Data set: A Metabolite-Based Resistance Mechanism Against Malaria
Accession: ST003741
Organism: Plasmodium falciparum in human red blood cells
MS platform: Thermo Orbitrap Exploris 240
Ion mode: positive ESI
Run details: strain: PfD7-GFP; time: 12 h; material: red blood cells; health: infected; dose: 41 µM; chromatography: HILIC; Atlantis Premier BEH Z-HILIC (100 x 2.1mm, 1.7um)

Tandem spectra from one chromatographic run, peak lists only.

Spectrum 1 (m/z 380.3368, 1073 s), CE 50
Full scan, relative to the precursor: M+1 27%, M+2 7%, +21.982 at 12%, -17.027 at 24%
57.9382 = 75
59.4604 = 70
71.8741 = 88
115.8184 = 75
144.8829 = 100

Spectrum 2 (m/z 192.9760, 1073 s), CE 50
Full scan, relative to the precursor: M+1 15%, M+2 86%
56.0247 = 88
90.3868 = 95
103.9327 = 100
104.4976 = 91
119.0301 = 94

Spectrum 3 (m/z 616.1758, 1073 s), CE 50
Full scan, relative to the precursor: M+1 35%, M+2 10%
199.7633 = 27
241.8421 = 31
296.9368 = 30
497.1407 = 49
498.1520 = 65
557.1649 = 75
616.1800 = 100

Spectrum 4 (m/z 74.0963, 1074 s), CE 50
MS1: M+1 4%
46.0651 = 10
74.0964 = 100

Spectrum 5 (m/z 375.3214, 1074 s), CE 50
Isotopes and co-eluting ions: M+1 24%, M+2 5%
80.3502 = 100
101.4736 = 85
209.2845 = 82
223.8954 = 97

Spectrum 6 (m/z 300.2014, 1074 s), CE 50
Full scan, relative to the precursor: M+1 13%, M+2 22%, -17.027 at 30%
61.7315 = 88
85.8124 = 79
88.3925 = 87
89.0603 = 100
94.7214 = 80
112.4610 = 81
134.7465 = 77
152.0077 = 93

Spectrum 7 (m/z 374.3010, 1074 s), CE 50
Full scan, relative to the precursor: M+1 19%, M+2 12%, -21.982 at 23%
58.7183 = 82
67.5522 = 80
76.0926 = 94
78.2154 = 100
90.8177 = 76
94.7282 = 75
123.0966 = 86
124.5467 = 81
172.0889 = 88

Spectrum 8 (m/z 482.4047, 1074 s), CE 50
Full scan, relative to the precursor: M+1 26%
82.5255 = 96
96.9020 = 100
157.9999 = 97

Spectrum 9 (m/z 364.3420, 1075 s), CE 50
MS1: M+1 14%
107.5583 = 85
107.5676 = 100
163.1306 = 93

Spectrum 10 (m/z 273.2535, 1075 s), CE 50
91.8413 = 57
93.3716 = 54
167.0728 = 100
180.0823 = 92
211.6669 = 49
242.6389 = 52

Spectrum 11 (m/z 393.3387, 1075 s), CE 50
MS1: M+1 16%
78.8096 = 23
84.7353 = 27
128.4013 = 21
322.2538 = 100

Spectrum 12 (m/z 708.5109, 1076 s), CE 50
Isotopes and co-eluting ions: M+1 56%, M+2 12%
121.9493 = 13
327.0775 = 93
383.1407 = 51
439.2029 = 59
495.2651 = 100
551.3250 = 77
607.3909 = 40
652.9425 = 14

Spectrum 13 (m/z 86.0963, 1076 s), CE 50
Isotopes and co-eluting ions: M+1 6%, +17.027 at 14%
42.8550 = 75
86.0964 = 100

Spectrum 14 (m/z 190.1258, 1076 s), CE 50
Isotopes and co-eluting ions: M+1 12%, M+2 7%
184.2539 = 78
190.1265 = 100

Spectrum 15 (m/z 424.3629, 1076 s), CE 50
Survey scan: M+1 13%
62.8245 = 100
67.2396 = 100
74.0327 = 91
84.4024 = 94
111.8239 = 100

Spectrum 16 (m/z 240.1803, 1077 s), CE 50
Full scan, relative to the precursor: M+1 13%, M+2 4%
78.4273 = 89
95.1591 = 100
109.6252 = 88
117.1079 = 84
196.0267 = 91

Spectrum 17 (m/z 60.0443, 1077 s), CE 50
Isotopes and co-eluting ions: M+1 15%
42.0338 = 2
43.0178 = 38
60.0444 = 100

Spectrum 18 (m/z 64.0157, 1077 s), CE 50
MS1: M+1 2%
52.9996 = 100
57.8519 = 96
61.0233 = 93

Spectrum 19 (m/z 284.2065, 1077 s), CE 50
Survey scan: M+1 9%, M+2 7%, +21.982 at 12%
83.0498 = 100
98.9028 = 86
143.0475 = 82
213.8599 = 96

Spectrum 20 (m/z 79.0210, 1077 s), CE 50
46.7119 = 16
79.0210 = 100

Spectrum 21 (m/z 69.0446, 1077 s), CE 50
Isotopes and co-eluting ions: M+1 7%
42.6668 = 13
45.1801 = 15
48.5050 = 13
53.8920 = 14
54.5693 = 15
59.5589 = 14
61.8026 = 14
63.5544 = 14
69.0447 = 100

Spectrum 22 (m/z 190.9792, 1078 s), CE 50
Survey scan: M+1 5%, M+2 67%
48.3938 = 94
51.8797 = 94
61.7702 = 97
78.8476 = 95
86.8102 = 96
97.1609 = 82
126.9627 = 100
140.0815 = 96
152.8811 = 92

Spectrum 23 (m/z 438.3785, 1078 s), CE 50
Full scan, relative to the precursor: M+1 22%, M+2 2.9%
53.0526 = 100
76.9482 = 93
89.0596 = 98
399.4628 = 98

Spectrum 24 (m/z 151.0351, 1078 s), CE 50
45.0335 = 100
67.9511 = 37
82.0137 = 42
130.0202 = 43

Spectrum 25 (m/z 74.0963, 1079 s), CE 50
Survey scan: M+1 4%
46.0651 = 10
74.0964 = 100

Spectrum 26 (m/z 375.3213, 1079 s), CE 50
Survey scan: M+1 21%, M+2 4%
50.4999 = 79
51.4726 = 81
53.9661 = 85
56.1079 = 80
57.0823 = 93
58.5470 = 86
64.1676 = 100
80.9360 = 92
94.7891 = 80

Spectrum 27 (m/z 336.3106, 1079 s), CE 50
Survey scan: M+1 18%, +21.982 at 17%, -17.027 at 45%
50.7139 = 88
57.0144 = 92
59.9933 = 82
67.8193 = 91
69.3695 = 86
77.1290 = 89
95.7234 = 93
137.2493 = 92
163.4597 = 98
222.4086 = 76
228.4351 = 90
259.9107 = 100

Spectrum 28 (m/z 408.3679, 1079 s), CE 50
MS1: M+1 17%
57.6933 = 96
58.5356 = 91
88.8895 = 100
142.7688 = 99

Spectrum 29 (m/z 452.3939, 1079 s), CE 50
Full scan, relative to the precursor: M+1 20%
53.2047 = 100
82.1640 = 100
104.7607 = 82

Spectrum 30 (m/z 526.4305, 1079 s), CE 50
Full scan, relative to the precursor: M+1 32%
74.7925 = 87
89.0596 = 100
112.0688 = 93
191.3785 = 92
370.5370 = 83

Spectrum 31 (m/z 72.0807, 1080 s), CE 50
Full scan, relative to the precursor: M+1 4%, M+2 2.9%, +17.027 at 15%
55.0543 = 31
72.0808 = 100

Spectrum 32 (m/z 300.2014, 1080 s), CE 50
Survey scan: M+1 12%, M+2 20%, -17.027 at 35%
74.9106 = 89
76.9091 = 85
86.9707 = 94
128.0992 = 100
211.8804 = 91
275.1322 = 85

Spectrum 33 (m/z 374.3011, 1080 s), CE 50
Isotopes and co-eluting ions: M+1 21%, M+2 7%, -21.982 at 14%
53.0528 = 99
59.9536 = 96
78.9167 = 88
90.0412 = 94
119.9024 = 95
149.8627 = 88
162.9336 = 99
186.9918 = 86
189.1719 = 88
190.0759 = 100
252.9654 = 90
266.7173 = 86
273.1955 = 99
275.8446 = 89

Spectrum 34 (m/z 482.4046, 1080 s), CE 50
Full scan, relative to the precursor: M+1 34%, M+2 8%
53.5932 = 85
71.4230 = 92
86.2939 = 95
95.2136 = 90
98.2425 = 86
118.3501 = 77
133.8184 = 84
162.0876 = 77
373.1095 = 99
459.9105 = 100

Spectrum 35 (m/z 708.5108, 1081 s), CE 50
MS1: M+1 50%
327.0776 = 86
383.1382 = 71
439.2047 = 73
495.2669 = 100
551.3295 = 95
607.3903 = 40

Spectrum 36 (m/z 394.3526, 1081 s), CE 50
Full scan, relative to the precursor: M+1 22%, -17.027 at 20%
73.1745 = 78
79.5828 = 77
95.2209 = 83
95.2333 = 100
112.6806 = 79
116.0882 = 74
178.5623 = 93
304.3091 = 87

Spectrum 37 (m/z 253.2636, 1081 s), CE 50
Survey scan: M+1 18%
50.3437 = 29
97.5638 = 32
132.7288 = 28
253.2641 = 100

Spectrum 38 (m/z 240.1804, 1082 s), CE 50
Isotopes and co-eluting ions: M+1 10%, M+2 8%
54.9184 = 73
55.2996 = 94
94.7128 = 100
118.4956 = 74
122.7154 = 81
131.1008 = 81
192.7531 = 87

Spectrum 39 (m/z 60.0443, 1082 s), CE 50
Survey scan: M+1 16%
42.0338 = 2
43.0178 = 33
60.0443 = 100

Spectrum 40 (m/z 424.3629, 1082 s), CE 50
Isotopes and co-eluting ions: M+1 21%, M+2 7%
53.5168 = 82
55.2610 = 91
68.5027 = 93
71.1110 = 93
79.4333 = 91
94.2218 = 100
94.2395 = 98
309.4373 = 92

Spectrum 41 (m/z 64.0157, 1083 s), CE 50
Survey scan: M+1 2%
42.6630 = 82
51.4404 = 100

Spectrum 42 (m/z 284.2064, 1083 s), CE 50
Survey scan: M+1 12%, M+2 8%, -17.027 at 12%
56.4818 = 100
128.1747 = 87

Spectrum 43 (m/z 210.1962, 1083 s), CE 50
105.3545 = 100
111.2653 = 88
190.2198 = 83

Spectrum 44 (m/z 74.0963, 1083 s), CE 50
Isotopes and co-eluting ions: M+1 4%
46.0650 = 11
74.0963 = 100

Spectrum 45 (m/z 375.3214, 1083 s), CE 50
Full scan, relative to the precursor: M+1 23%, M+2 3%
66.9283 = 88
98.0347 = 86
108.9425 = 84
192.9777 = 100

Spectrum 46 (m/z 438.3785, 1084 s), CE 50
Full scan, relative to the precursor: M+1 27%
52.2530 = 86
57.2570 = 84
58.6392 = 88
58.8021 = 74
67.1139 = 88
190.6668 = 84
197.9817 = 80
213.5714 = 94
277.6277 = 100

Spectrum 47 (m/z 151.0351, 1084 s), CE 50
45.0335 = 100
45.2265 = 36
59.5513 = 35
65.3633 = 39
71.0759 = 35
87.6023 = 44
105.4845 = 43

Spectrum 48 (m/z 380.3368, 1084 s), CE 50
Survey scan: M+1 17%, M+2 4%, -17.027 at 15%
56.1462 = 86
99.2162 = 97
102.0526 = 81
166.2020 = 100
257.9620 = 92

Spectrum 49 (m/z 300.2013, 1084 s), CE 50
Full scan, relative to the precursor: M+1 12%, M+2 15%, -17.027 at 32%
58.7778 = 70
89.0599 = 100
205.4886 = 81
262.2012 = 88

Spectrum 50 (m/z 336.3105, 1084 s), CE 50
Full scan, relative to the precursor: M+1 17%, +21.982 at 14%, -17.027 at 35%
50.3030 = 100
66.6596 = 79
185.0230 = 85

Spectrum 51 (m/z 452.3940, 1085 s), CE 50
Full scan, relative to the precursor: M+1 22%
72.9713 = 59
89.0599 = 100
90.9760 = 60
94.0813 = 72
101.0868 = 60
125.0207 = 58
128.8964 = 63
128.9818 = 73
192.2368 = 66
235.2463 = 74
259.1950 = 57
328.8012 = 63
375.8814 = 60
430.2560 = 64

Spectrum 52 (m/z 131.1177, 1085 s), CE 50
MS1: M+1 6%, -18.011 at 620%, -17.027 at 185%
88.0754 = 24
131.1175 = 100

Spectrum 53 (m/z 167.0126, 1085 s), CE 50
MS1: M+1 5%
52.0907 = 92
58.1728 = 93
61.8077 = 87
84.9600 = 100
106.3687 = 95
122.1059 = 88

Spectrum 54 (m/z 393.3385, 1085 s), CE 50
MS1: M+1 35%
51.0914 = 22
90.0033 = 21
94.2299 = 24
127.2374 = 23
142.4351 = 25
158.6748 = 23
188.3600 = 23
322.2531 = 100

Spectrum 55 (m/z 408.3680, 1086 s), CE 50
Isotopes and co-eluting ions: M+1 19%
62.1668 = 100
85.8889 = 80
101.4986 = 83
263.5936 = 84

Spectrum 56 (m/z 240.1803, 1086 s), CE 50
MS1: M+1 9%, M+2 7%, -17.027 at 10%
74.8464 = 100
95.7839 = 88
132.4065 = 77
203.4182 = 82

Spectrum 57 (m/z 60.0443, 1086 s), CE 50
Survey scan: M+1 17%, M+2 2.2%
43.0178 = 39
60.0443 = 100

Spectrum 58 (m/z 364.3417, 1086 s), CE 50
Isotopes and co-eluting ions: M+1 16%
84.3040 = 96
268.1163 = 100

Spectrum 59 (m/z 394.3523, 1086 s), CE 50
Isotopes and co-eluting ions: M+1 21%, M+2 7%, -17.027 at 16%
50.5270 = 73
52.3026 = 75
69.1717 = 71
323.2585 = 100

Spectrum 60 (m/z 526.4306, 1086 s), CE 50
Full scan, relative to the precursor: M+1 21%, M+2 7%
59.8158 = 79
109.8850 = 89
145.3529 = 100
172.9527 = 90
174.6170 = 78
235.9874 = 99

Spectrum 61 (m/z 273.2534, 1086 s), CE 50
167.0726 = 82
180.0802 = 100
267.8356 = 67

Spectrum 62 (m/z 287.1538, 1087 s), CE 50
56.0736 = 32
97.0048 = 56
177.0677 = 100
180.0817 = 97

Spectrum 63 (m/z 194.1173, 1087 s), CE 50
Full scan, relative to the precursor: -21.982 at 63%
58.0653 = 26
107.0492 = 21
135.0444 = 100
194.1178 = 53

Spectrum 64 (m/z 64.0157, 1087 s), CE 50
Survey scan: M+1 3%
47.7667 = 85
50.3959 = 90
54.9874 = 91
56.0330 = 100
60.3372 = 86

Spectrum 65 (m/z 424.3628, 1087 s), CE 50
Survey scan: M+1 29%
61.1900 = 71
74.4544 = 72
83.4179 = 66
89.0602 = 100
397.8644 = 71
408.7014 = 82

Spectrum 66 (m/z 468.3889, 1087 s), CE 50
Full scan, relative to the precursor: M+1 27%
66.1944 = 95
77.4380 = 88
84.9993 = 92
91.8378 = 91
122.4676 = 100
268.5485 = 93

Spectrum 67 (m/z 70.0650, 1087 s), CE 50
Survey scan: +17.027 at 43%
45.5157 = 25
70.0652 = 100

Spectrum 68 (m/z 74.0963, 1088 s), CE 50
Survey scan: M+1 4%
46.0651 = 10
74.0964 = 100

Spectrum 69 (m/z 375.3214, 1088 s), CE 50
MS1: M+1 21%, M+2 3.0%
59.0017 = 83
87.1236 = 88
125.4395 = 100
170.1725 = 91

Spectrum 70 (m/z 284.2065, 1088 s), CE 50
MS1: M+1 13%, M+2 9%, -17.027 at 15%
51.5946 = 100
91.0067 = 93
101.9435 = 99
143.3539 = 96

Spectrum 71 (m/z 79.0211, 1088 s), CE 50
61.0108 = 25
79.0212 = 100

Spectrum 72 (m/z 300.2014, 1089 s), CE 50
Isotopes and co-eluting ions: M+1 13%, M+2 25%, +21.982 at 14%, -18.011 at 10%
58.7080 = 100
105.6155 = 98
159.3919 = 84

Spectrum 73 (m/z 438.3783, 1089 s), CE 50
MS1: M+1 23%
65.9859 = 70
77.4486 = 77
89.0595 = 100

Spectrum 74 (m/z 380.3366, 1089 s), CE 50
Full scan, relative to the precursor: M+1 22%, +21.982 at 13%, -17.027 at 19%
76.7078 = 96
135.6626 = 99
210.3862 = 82
224.5787 = 80
225.4348 = 100
348.5002 = 90

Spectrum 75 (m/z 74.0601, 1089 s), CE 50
46.0651 = 100
74.0600 = 5

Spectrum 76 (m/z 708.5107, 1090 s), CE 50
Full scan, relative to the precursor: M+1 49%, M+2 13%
147.1177 = 11
251.0461 = 14
327.0766 = 74
383.1403 = 46
439.2020 = 49
495.2646 = 100
495.3426 = 11
551.3264 = 86
607.3917 = 48
663.4438 = 10

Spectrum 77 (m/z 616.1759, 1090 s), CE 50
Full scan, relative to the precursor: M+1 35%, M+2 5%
497.1434 = 61
498.1502 = 86
515.9326 = 23
557.1621 = 58
616.1797 = 100

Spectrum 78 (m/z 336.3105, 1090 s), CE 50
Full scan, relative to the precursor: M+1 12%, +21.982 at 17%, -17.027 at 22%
77.0997 = 94
213.9809 = 91
222.0236 = 91
331.2603 = 100

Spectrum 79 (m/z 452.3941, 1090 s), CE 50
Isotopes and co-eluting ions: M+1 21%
102.9962 = 82
293.1973 = 93
300.0144 = 89
332.7707 = 100

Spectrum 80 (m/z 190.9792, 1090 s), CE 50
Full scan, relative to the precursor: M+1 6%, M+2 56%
50.5293 = 87
105.9632 = 100
132.5837 = 85
134.1050 = 82
182.4783 = 82

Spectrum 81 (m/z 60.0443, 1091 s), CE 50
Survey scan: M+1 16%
42.0336 = 2
43.0178 = 36
60.0443 = 100

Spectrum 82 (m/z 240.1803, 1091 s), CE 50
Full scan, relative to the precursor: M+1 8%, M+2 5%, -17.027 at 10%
132.6498 = 88
138.9603 = 100

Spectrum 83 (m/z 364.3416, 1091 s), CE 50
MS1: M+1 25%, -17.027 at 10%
56.5751 = 95
58.5432 = 91
70.8929 = 83
72.8863 = 84
73.8495 = 80
76.1258 = 94
170.3163 = 100
230.3344 = 100
278.4404 = 99

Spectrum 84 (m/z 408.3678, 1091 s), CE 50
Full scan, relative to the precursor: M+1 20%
98.6550 = 98
159.7670 = 100
270.7581 = 92

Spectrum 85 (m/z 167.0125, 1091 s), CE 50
45.7851 = 75
47.7557 = 83
50.3348 = 78
58.4798 = 81
84.9601 = 98
95.1124 = 100
98.4532 = 74
103.6082 = 75

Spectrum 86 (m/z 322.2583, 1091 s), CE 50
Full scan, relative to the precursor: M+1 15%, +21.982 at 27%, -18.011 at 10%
77.0408 = 100
110.0026 = 83
113.0792 = 92
115.2477 = 97
122.7795 = 98

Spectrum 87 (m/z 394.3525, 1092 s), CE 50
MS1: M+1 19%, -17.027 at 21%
160.1461 = 90
183.8914 = 82
216.2443 = 100
229.0196 = 93

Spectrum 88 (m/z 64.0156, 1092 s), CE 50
59.4819 = 83
59.9013 = 88
61.0218 = 100

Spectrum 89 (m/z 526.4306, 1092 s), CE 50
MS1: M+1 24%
60.4517 = 61
66.3652 = 70
89.0598 = 100
249.0318 = 60
510.0901 = 66

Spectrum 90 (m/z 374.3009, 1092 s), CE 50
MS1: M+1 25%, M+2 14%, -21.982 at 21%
51.1658 = 84
94.3983 = 81
125.6806 = 87
130.5384 = 92
157.7053 = 81
282.8251 = 100
357.5895 = 86

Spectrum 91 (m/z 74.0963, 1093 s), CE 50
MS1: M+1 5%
46.0651 = 11
74.0964 = 100
